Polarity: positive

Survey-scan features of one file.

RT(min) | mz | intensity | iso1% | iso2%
0.22 | 186.974 | 2.2e2 | - | -
0.42 | 186.974 | 2.4e2 | - | -
0.71 | 224.989 | 4.4e2 | - | -
0.71 | 128.019 | 3.7e2 | - | -
0.71 | 114.989 | 2.1e2 | - | -
0.72 | 182.957 | 1.2e3 | - | -
0.72 | 109.998 | 1.1e3 | - | -
0.72 | 223.985 | 1.1e3 | - | -
0.72 | 198.937 | 8.4e2 | 23 | 17
0.72 | 112.005 | 6.6e2 | - | -
0.72 | 184.959 | 5.5e2 | 22 | -
0.72 | 183.962 | 5.1e2 | - | -
0.72 | 225.985 | 4.8e2 | 23 | -
0.72 | 640.880 | 4.6e2 | 62 | -
0.72 | 382.925 | 3.6e2 | - | -
0.72 | 638.881 | 3.6e2 | - | -
0.72 | 384.924 | 3.3e2 | - | -
0.72 | 639.882 | 3.1e2 | - | -
0.72 | 312.917 | 2.9e2 | 35 | 36
0.72 | 268.945 | 2.5e2 | - | -
0.72 | 110.679 | 2.2e2 | - | -
0.72 | 383.925 | 2.1e2 | - | -
0.72 | 654.856 | 2.1e2 | - | -
0.73 | 111.010 | 5.8e2 | - | -
0.73 | 200.970 | 5.2e2 | - | -
0.73 | 398.902 | 3.6e2 | - | -
0.73 | 125.987 | 3.6e2 | - | -
0.73 | 400.903 | 2.8e2 | 43 | 40
0.74 | 151.035 | 2.9e2 | - | -
0.74 | 442.878 | 2.2e2 | - | -
0.74 | 131.126 | 7.1e2 | - | -
0.74 | 114.103 | 3.8e2 | - | -
0.74 | 214.916 | 2.4e2 | - | -
0.77 | 320.862 | 1.6e3 | 24 | 44
0.77 | 488.788 | 4.0e2 | - | -
0.77 | 490.788 | 2.3e2 | - | -
0.79 | 290.843 | 2.3e3 | - | -
0.79 | 122.923 | 1.0e3 | - | -
0.79 | 380.764 | 7.8e2 | - | -
0.79 | 632.653 | 5.3e2 | - | -
0.79 | 464.728 | 5.0e2 | - | -
0.79 | 548.692 | 4.6e2 | - | -
0.79 | 716.617 | 4.5e2 | - | -
0.79 | 206.884 | 1.3e3 | - | -
0.79 | 292.846 | 8.4e2 | - | -
0.79 | 542.730 | 8.3e2 | - | -
0.79 | 458.770 | 6.9e2 | - | -
0.79 | 544.732 | 4.2e2 | - | -
0.79 | 208.883 | 3.9e2 | - | -
0.80 | 292.932 | 1.2e3 | - | -
0.81 | 378.978 | 2.0e3 | - | -
0.81 | 210.971 | 5.5e2 | - | -
0.81 | 251.031 | 2.3e2 | - | -
0.82 | 224.986 | 3.1e2 | - | -
0.82 | 213.075 | 2.7e2 | - | -
0.83 | 222.029 | 3.4e2 | - | -
0.83 | 309.923 | 2.8e2 | - | -
0.83 | 296.063 | 2.7e2 | - | -
0.84 | 175.118 | 6.4e2 | - | -
0.84 | 104.351 | 6.0e2 | - | -
0.84 | 104.403 | 5.7e2 | - | -
0.84 | 105.111 | 3.8e2 | - | -
0.84 | 104.843 | 3.6e2 | - | -
0.84 | 104.758 | 3.5e2 | - | -
0.84 | 171.017 | 3.3e2 | - | -
0.84 | 323.939 | 2.4e2 | - | -
0.85 | 240.866 | 2.5e2 | - | -
0.85 | 139.916 | 2.4e2 | - | -
0.85 | 102.055 | 2.2e2 | - | -
0.85 | 130.043 | 1.0e3 | - | -
0.85 | 148.059 | 6.8e2 | - | -
0.85 | 252.972 | 5.5e2 | - | -
0.85 | 219.025 | 4.8e2 | - | -
0.85 | 215.018 | 2.5e2 | - | -
0.87 | 184.073 | 2.7e2 | - | -
0.89 | 353.081 | 3.3e2 | - | -
0.91 | 383.074 | 9.2e2 | - | -
0.91 | 133.060 | 5.2e2 | - | -
0.91 | 499.953 | 5.1e2 | - | -
0.91 | 856.079 | 2.4e2 | - | -
0.91 | 513.963 | 2.2e3 | 19 | 34
0.91 | 147.072 | 1.0e3 | - | -
0.91 | 475.173 | 4.6e2 | - | -
0.91 | 988.978 | 4.1e2 | - | -
0.91 | 645.164 | 3.7e2 | - | -
0.91 | 622.079 | 3.2e2 | - | -
0.91 | 476.166 | 2.8e2 | - | -
0.91 | 990.972 | 2.4e2 | - | -
0.91 | 489.189 | 2.3e2 | - | -
0.92 | 476.007 | 1.8e3 | 18 | 25
0.92 | 490.163 | 6.0e2 | - | -
0.92 | 591.075 | 3.1e2 | - | -
0.92 | 458.185 | 2.6e2 | - | -
0.93 | 396.048 | 2.3e3 | 22 | 26
0.93 | 570.111 | 1.1e3 | - | -
0.93 | 584.124 | 1.1e3 | - | -
0.93 | 504.167 | 6.1e2 | - | -
0.93 | 571.105 | 5.0e2 | 51 | -
0.93 | 117.070 | 2.7e2 | - | -
0.93 | 913.062 | 2.7e2 | 36 | -
0.93 | 951.014 | 2.7e2 | 36 | 62
0.94 | 745.138 | 7.2e2 | 34 | 28
0.94 | 783.098 | 6.1e2 | 28 | 37
0.94 | 935.032 | 3.0e2 | 44 | 78
0.95 | 308.085 | 1.5e3 | - | -
0.95 | 277.029 | 4.0e2 | - | -
0.95 | 309.093 | 3.0e2 | - | -
0.95 | 665.174 | 2.4e2 | - | -
0.96 | 118.087 | 3.6e2 | - | -
0.96 | 460.198 | 2.4e2 | - | -
0.97 | 555.124 | 5.5e2 | 34 | 65
0.98 | 358.092 | 2.7e3 | 21 | 16
0.98 | 196.041 | 1.8e3 | 16 | 16
0.98 | 553.117 | 1.7e3 | 32 | -
0.98 | 585.111 | 1.3e3 | 35 | 20
0.98 | 116.062 | 9.9e2 | - | -
0.98 | 568.175 | 9.1e2 | 27 | -
0.98 | 473.160 | 7.5e2 | 23 | -
0.98 | 612.167 | 4.3e2 | - | -
0.98 | 505.158 | 3.9e2 | 37 | -
0.98 | 438.054 | 2.8e2 | 21 | 20
0.98 | 116.330 | 2.7e2 | - | -
0.98 | 244.091 | 2.6e2 | - | -
0.98 | 344.082 | 2.4e2 | - | -
0.98 | 833.103 | 2.2e2 | - | -
0.98 | 116.386 | 2.2e2 | - | -
0.98 | 681.142 | 2.1e2 | - | -
0.99 | 802.142 | 3.9e2 | 54 | 50
0.99 | 146.063 | 3.0e2 | - | -
0.99 | 931.028 | 2.2e2 | - | -
1.02 | 968.982 | 5.2e2 | 40 | 83
1.02 | 834.096 | 3.4e2 | - | -
1.02 | 836.095 | 8.4e2 | 36 | 61
1.06 | 493.974 | 3.2e2 | - | -
1.09 | 533.064 | 2.5e2 | 23 | 55
1.18 | 324.968 | 6.1e2 | 14 | 52
1.18 | 396.990 | 3.6e2 | 20 | 44
1.18 | 231.973 | 2.6e2 | 16 | -
1.30 | 718.030 | 5.9e2 | - | -
1.30 | 118.085 | 5.7e2 | 10 | -
1.30 | 479.959 | 5.2e2 | 24 | 61
1.30 | 720.027 | 3.3e2 | - | -
1.30 | 182.030 | 3.2e2 | - | -
1.30 | 704.017 | 2.8e2 | 22 | 60
1.30 | 356.154 | 2.5e2 | - | -
1.30 | 477.960 | 2.3e2 | - | -
1.31 | 348.068 | 3.6e2 | - | -
1.31 | 130.085 | 3.2e2 | - | -
1.36 | 143.959 | 3.1e2 | - | -
1.40 | 150.058 | 2.6e2 | 12 | 9
1.43 | 310.085 | 5.2e2 | - | -
1.44 | 340.081 | 2.1e2 | 16 | -
1.45 | 308.076 | 2.7e3 | - | -
1.45 | 309.091 | 9.4e2 | - | -
1.45 | 179.048 | 3.9e2 | 13 | -
1.49 | 745.142 | 3.0e2 | 33 | 28
1.49 | 482.107 | 2.4e2 | - | -
1.49 | 289.979 | 2.3e2 | - | -
1.51 | 440.979 | 5.9e2 | 19 | 44
1.51 | 686.002 | 1.2e3 | 24 | 52
1.52 | 443.988 | 2.2e2 | - | -
1.53 | 682.995 | 4.0e2 | 61 | 32
1.53 | 689.010 | 2.8e2 | - | -
1.56 | 438.053 | 2.3e2 | 21 | -
1.56 | 196.039 | 2.1e3 | - | -
1.56 | 931.026 | 1.1e3 | 35 | 71
1.56 | 795.148 | 6.3e2 | 31 | 29
1.56 | 396.052 | 5.2e2 | 16 | 21
1.56 | 197.046 | 4.1e2 | - | -
1.56 | 198.040 | 4.0e2 | 11 | -
1.56 | 851.070 | 3.5e2 | - | -
1.56 | 935.020 | 3.1e2 | 35 | 28
1.56 | 130.040 | 2.8e2 | - | -
1.56 | 853.067 | 2.4e2 | 37 | 32
1.56 | 476.008 | 2.3e2 | 21 | -
1.57 | 358.092 | 2.2e3 | 21 | 16
1.57 | 928.020 | 4.4e2 | 66 | 57
1.57 | 132.047 | 2.6e2 | - | -
1.59 | 146.062 | 4.3e2 | - | -
1.60 | 491.974 | 4.7e2 | - | -
1.62 | 411.008 | 3.5e2 | 31 | -
1.62 | 414.017 | 2.8e2 | 20 | 52
1.62 | 497.968 | 2.3e2 | - | -
1.63 | 493.972 | 1.5e3 | 22 | 57
1.63 | 968.983 | 3.6e2 | 32 | 76
1.63 | 732.046 | 3.1e2 | 30 | 67
1.64 | 130.048 | 2.3e2 | - | -
1.70 | 213.963 | 4.7e2 | 10 | 49
1.70 | 254.988 | 4.7e2 | 17 | -
1.70 | 256.975 | 3.6e2 | - | -
1.71 | 277.031 | 2.7e2 | - | -
1.74 | 143.959 | 3.4e2 | - | -
1.78 | 332.131 | 8.0e2 | 21 | -
1.80 | 292.978 | 3.8e2 | - | -
1.84 | 307.074 | 8.3e2 | - | -
1.84 | 182.080 | 4.1e2 | - | -
1.84 | 101.022 | 3.9e2 | - | -
1.84 | 308.083 | 2.7e2 | - | -
1.84 | 307.580 | 2.5e2 | - | -
1.84 | 484.115 | 2.5e2 | - | -
1.85 | 215.977 | 8.4e2 | - | -
1.85 | 613.162 | 4.9e2 | 30 | -
1.85 | 171.989 | 4.8e2 | 11 | 47
1.85 | 217.971 | 4.6e2 | - | -
1.85 | 407.996 | 4.3e2 | 20 | -
1.85 | 289.972 | 3.3e2 | - | -
1.93 | 268.102 | 4.1e2 | - | -
1.94 | 121.062 | 6.2e2 | 15 | -
1.95 | 507.989 | 7.1e2 | 19 | 55
1.95 | 210.063 | 2.6e2 | - | -
1.96 | 372.114 | 2.8e2 | 18 | 12
1.96 | 210.060 | 2.8e2 | 8 | 9
2.00 | 132.097 | 8.2e2 | - | -
2.07 | 184.985 | 2.1e2 | - | -
2.12 | 180.087 | 2.9e2 | - | -
2.12 | 342.138 | 2.3e2 | 19 | -
2.16 | 245.929 | 3.8e2 | - | -
2.16 | 145.956 | 2.6e2 | 9 | 48
2.17 | 141.999 | 1.1e3 | 18 | 15
2.17 | 338.927 | 7.6e2 | 9 | 53
2.17 | 384.933 | 5.2e2 | 13 | 53
2.17 | 112.015 | 3.7e2 | - | -
2.17 | 243.932 | 5.5e2 | - | -
2.17 | 381.925 | 2.9e2 | - | -
2.26 | 538.125 | 1.3e3 | 26 | 14
2.29 | 146.062 | 5.0e2 | - | -
2.31 | 439.058 | 2.8e2 | 22 | 40
2.33 | 522.004 | 3.2e2 | 19 | 57
2.34 | 226.068 | 5.5e2 | - | -
2.36 | 210.074 | 3.6e2 | 13 | -
2.50 | 120.075 | 9.5e2 | - | -
2.50 | 167.090 | 3.4e2 | 14 | -
2.50 | 240.048 | 2.6e2 | 11 | -
2.50 | 121.083 | 2.2e2 | - | -
2.52 | 385.103 | 1.0e3 | 22 | 9
2.52 | 520.981 | 8.1e2 | 23 | 52
2.52 | 223.052 | 6.4e2 | 15 | 8
2.52 | 146.060 | 5.6e2 | - | -
2.52 | 517.974 | 3.1e2 | - | -
2.52 | 518.980 | 2.2e2 | 44 | -
2.58 | 433.026 | 2.1e2 | 23 | 55
2.59 | 384.112 | 4.1e2 | - | -
2.60 | 178.088 | 2.6e2 | 12 | 20
2.64 | 220.114 | 7.3e2 | 15 | -
2.66 | 433.125 | 3.0e2 | 18 | -
2.67 | 289.068 | 4.4e2 | 16 | 4
2.77 | 220.081 | 4.6e2 | 16 | 16
2.77 | 540.013 | 2.2e2 | 21 | 23
2.77 | 723.124 | 2.2e2 | 38 | 54
2.78 | 536.019 | 1.4e3 | 25 | 52
2.78 | 294.011 | 3.6e2 | 13 | 58
2.78 | 1015.125 | 3.6e2 | 43 | 74
2.78 | 453.055 | 2.7e2 | 25 | 15
2.78 | 896.131 | 2.3e2 | 41 | 58
2.78 | 239.094 | 2.1e2 | - | -
2.79 | 400.141 | 1.3e3 | 24 | 15
2.79 | 188.107 | 8.5e2 | - | -
2.79 | 534.021 | 4.0e2 | 26 | -
2.79 | 456.064 | 3.4e2 | 22 | 50
2.81 | 192.137 | 9.6e2 | 16 | 9
2.86 | 335.107 | 2.7e2 | - | -
2.86 | 319.134 | 2.4e2 | 17 | -
2.92 | 437.020 | 7.7e2 | 16 | 37
2.92 | 287.998 | 4.9e2 | - | -
2.92 | 246.973 | 4.1e2 | - | -
2.92 | 289.994 | 2.4e2 | 17 | -
2.92 | 434.012 | 2.2e2 | - | -
2.97 | 115.963 | 3.5e2 | - | -
2.99 | 773.217 | 2.4e2 | 41 | 18
3.00 | 485.116 | 1.5e3 | 25 | 18
3.04 | 481.972 | 2.6e2 | 17 | 23
3.04 | 395.013 | 2.5e2 | 30 | 13
3.04 | 477.976 | 1.7e3 | 20 | 56
3.04 | 324.090 | 5.0e2 | 19 | 20
3.04 | 342.101 | 5.0e2 | 19 | 14
3.04 | 180.050 | 4.5e2 | 13 | 11
3.04 | 162.040 | 3.4e2 | - | -
3.04 | 475.979 | 2.2e2 | - | -
3.07 | 802.124 | 5.5e2 | - | -
3.07 | 804.120 | 3.2e2 | 27 | -
3.09 | 381.066 | 2.1e2 | 17 | 50
3.15 | 205.090 | 1.3e3 | - | -
3.15 | 206.100 | 3.5e2 | 16 | -
3.15 | 413.140 | 2.2e2 | - | -
3.19 | 307.167 | 2.3e2 | 17 | -
3.21 | 278.031 | 2.9e2 | - | -
3.21 | 445.061 | 2.8e2 | - | -
3.21 | 163.074 | 2.7e2 | - | -
3.21 | 131.049 | 2.4e2 | 13 | -
3.24 | 100.507 | 2.9e2 | - | -
3.27 | 550.035 | 1.4e3 | - | -
3.27 | 552.033 | 7.4e2 | - | -
3.27 | 234.097 | 4.3e2 | - | -
3.27 | 308.028 | 3.9e2 | - | -
3.27 | 548.035 | 3.8e2 | 27 | -
3.27 | 470.079 | 3.6e2 | - | -
3.27 | 467.071 | 2.4e2 | 32 | -
3.28 | 1043.152 | 1.1e3 | 42 | 73
3.28 | 963.193 | 5.3e2 | 42 | -
3.28 | 1047.148 | 3.0e2 | - | -
3.28 | 798.129 | 2.9e2 | 41 | -
3.28 | 1536.266 | 2.9e2 | 67 | 88
3.29 | 907.271 | 4.8e3 | 39 | 34
3.29 | 415.163 | 2.0e3 | - | -
3.29 | 253.106 | 1.5e3 | - | -
3.29 | 381.135 | 1.4e3 | 20 | 14
3.29 | 416.158 | 1.4e3 | 20 | -
3.29 | 254.102 | 1.1e3 | - | -
3.29 | 987.230 | 9.8e2 | 41 | 38
3.29 | 184.113 | 7.6e2 | - | -
3.29 | 203.126 | 5.9e2 | - | -
3.29 | 252.572 | 4.8e2 | 25 | -
3.29 | 185.120 | 3.9e2 | - | -
3.29 | 501.192 | 3.3e2 | 26 | -
3.29 | 745.218 | 2.9e2 | 36 | -
3.30 | 414.142 | 5.2e3 | - | -
3.30 | 202.114 | 1.6e3 | - | -
3.30 | 494.116 | 5.2e2 | 23 | -
3.30 | 138.127 | 2.8e2 | - | -
3.30 | 204.122 | 2.6e2 | - | -
3.30 | 252.489 | 2.4e2 | - | -
3.31 | 862.222 | 1.4e3 | 39 | 31
3.31 | 623.174 | 4.1e2 | 32 | 23
3.31 | 543.218 | 2.2e2 | - | -
3.32 | 208.061 | 2.2e2 | - | -
3.32 | 207.055 | 1.1e3 | - | -
3.32 | 369.108 | 7.4e2 | 22 | 11
3.32 | 998.101 | 4.4e2 | 44 | 69
3.32 | 498.167 | 3.6e2 | 28 | -
3.35 | 130.063 | 6.6e2 | 17 | -
3.35 | 504.985 | 5.8e2 | 25 | 56
3.47 | 143.959 | 2.5e2 | - | -
3.48 | 193.048 | 3.4e2 | 12 | -
3.49 | 757.217 | 4.8e3 | 37 | 12
3.49 | 813.140 | 2.5e2 | 40 | -
3.50 | 449.104 | 9.4e2 | 26 | -
3.54 | 611.154 | 6.0e3 | 36 | 10
3.54 | 465.100 | 1.1e3 | 28 | -
3.54 | 562.048 | 4.2e2 | 25 | 56
3.54 | 603.074 | 2.4e2 | 31 | 52
3.62 | 579.147 | 1.2e3 | 34 | 9
3.68 | 742.217 | 1.1e4 | 35 | -
3.68 | 595.154 | 8.8e3 | - | -
3.68 | 433.101 | 4.9e3 | - | -
3.68 | 596.168 | 3.8e3 | 30 | 7
3.68 | 1537.364 | 1.9e3 | 72 | 67
3.68 | 434.115 | 1.8e3 | 26 | -
3.68 | 887.283 | 1.4e3 | 42 | 14
3.68 | 744.234 | 1.1e3 | 23 | -
3.68 | 763.208 | 9.3e2 | 37 | 13
3.68 | 779.181 | 7.7e2 | 35 | 17
3.68 | 1535.363 | 4.9e2 | 75 | -
3.68 | 1229.253 | 4.0e2 | 60 | 63
3.68 | 1481.441 | 2.9e2 | 78 | 39
3.68 | 1503.426 | 2.8e2 | 72 | -
3.68 | 287.053 | 2.8e2 | 20 | -
3.68 | 741.867 | 2.4e2 | - | -
3.68 | 1534.359 | 2.3e2 | - | -
3.68 | 747.233 | 2.1e2 | - | -
3.69 | 769.178 | 9.7e2 | 77 | -
3.69 | 797.146 | 8.1e2 | 41 | 50
3.69 | 843.150 | 2.7e2 | - | -
3.70 | 651.085 | 3.4e2 | 33 | 44
3.70 | 530.059 | 3.1e2 | 26 | 50
3.73 | 479.991 | 4.2e2 | - | -
3.76 | 225.073 | 3.3e2 | - | -
3.77 | 207.061 | 8.4e2 | 17 | -
3.77 | 409.109 | 2.5e2 | 21 | -
3.77 | 661.312 | 2.5e2 | 33 | -
3.77 | 489.052 | 2.4e2 | 22 | -
3.78 | 660.312 | 7.9e2 | 37 | 10
3.81 | 600.291 | 4.4e2 | 33 | -
3.81 | 596.169 | 3.8e2 | - | -
3.82 | 332.022 | 2.7e2 | 19 | 22
3.86 | 160.075 | 3.1e2 | - | -
3.86 | 534.995 | 2.9e2 | - | -
3.86 | 399.120 | 2.8e2 | - | -
3.87 | 290.076 | 2.2e2 | - | -
3.88 | 292.087 | 3.9e2 | 20 | -
3.88 | 139.038 | 2.8e2 | 11 | -
3.89 | 625.175 | 4.2e2 | 40 | -
3.90 | 207.064 | 2.3e2 | - | -
3.92 | 612.164 | 4.5e3 | 30 | 7
3.92 | 449.102 | 1.7e3 | 29 | -
3.92 | 639.112 | 6.2e2 | 61 | -
3.92 | 1277.237 | 5.7e2 | 61 | 64
3.92 | 713.086 | 3.3e2 | - | -
3.92 | 664.074 | 2.6e2 | 46 | -
3.94 | 867.214 | 4.5e2 | 50 | 15
3.96 | 660.312 | 8.6e2 | 36 | 11
4.03 | 581.147 | 1.8e3 | 30 | 9
4.03 | 303.044 | 1.8e3 | 31 | -
4.03 | 627.151 | 4.8e3 | 36 | 11
4.03 | 465.099 | 1.4e3 | 29 | -
4.03 | 683.074 | 9.6e2 | 32 | 50
4.03 | 1309.231 | 5.7e2 | 56 | 62
4.03 | 649.139 | 3.5e2 | 30 | -
4.03 | 681.071 | 3.0e2 | 33 | -
4.03 | 680.069 | 2.9e2 | - | -
4.03 | 985.118 | 2.6e2 | - | -
